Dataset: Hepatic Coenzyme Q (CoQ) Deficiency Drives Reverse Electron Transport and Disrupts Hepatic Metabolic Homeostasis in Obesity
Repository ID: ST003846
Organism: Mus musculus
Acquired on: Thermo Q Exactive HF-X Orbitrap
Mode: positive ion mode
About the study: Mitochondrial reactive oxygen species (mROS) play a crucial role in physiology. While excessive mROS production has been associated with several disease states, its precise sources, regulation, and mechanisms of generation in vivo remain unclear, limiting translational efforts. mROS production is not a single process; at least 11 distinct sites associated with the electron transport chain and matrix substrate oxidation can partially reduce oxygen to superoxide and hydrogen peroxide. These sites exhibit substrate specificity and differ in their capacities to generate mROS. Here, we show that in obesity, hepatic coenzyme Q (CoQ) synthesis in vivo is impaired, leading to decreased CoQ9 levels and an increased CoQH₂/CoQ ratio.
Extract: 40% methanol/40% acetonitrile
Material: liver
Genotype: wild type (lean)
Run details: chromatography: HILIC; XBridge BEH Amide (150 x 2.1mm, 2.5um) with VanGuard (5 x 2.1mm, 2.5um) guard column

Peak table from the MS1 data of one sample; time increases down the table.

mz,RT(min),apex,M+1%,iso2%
222.113,5.64,4.0e4,-,-
400.027,5.64,3.8e4,-,-
197.165,5.64,2.8e4,-,-
255.065,5.64,2.7e4,-,-
378.045,5.64,2.3e4,-,-
258.988,5.64,2.3e4,-,-
330.137,5.64,2.2e4,-,-
179.118,5.64,1.9e4,-,-
300.126,5.64,1.9e4,-,-
356.978,5.64,1.8e4,-,-
236.021,5.66,1.8e5,-,-
318.024,5.66,1.3e5,-,-
200.027,5.66,8.2e4,-,-
254.031,5.66,6.8e4,-,-
292.018,5.66,5.4e4,-,-
276.013,5.66,4.3e4,-,-
237.006,5.66,3.9e4,-,-
162.113,5.66,3.5e4,-,-
277.047,5.66,3.5e4,-,-
232.049,5.66,3.4e4,-,-
294.016,5.66,3.0e4,-,-
341.985,5.66,2.7e4,-,-
358.016,5.66,2.6e4,-,-
140.032,5.66,2.6e4,-,-
239.004,5.66,2.0e4,-,-
175.083,5.66,1.9e4,-,-
521.106,5.68,1.7e5,-,-
479.151,5.68,1.4e5,-,-
523.104,5.68,7.7e4,-,-
296.042,5.68,5.7e4,-,-
157.097,5.68,5.2e4,-,-
462.959,5.68,2.9e4,-,-
164.967,5.68,2.7e4,-,-
96.081,5.68,2.6e4,-,-
241.100,5.68,2.2e4,-,-
226.165,5.68,2.2e4,-,-
203.996,5.68,2.0e4,-,-
80.989,5.68,1.8e4,-,-
219.112,5.68,1.8e4,-,-
457.169,5.71,1.7e5,-,-
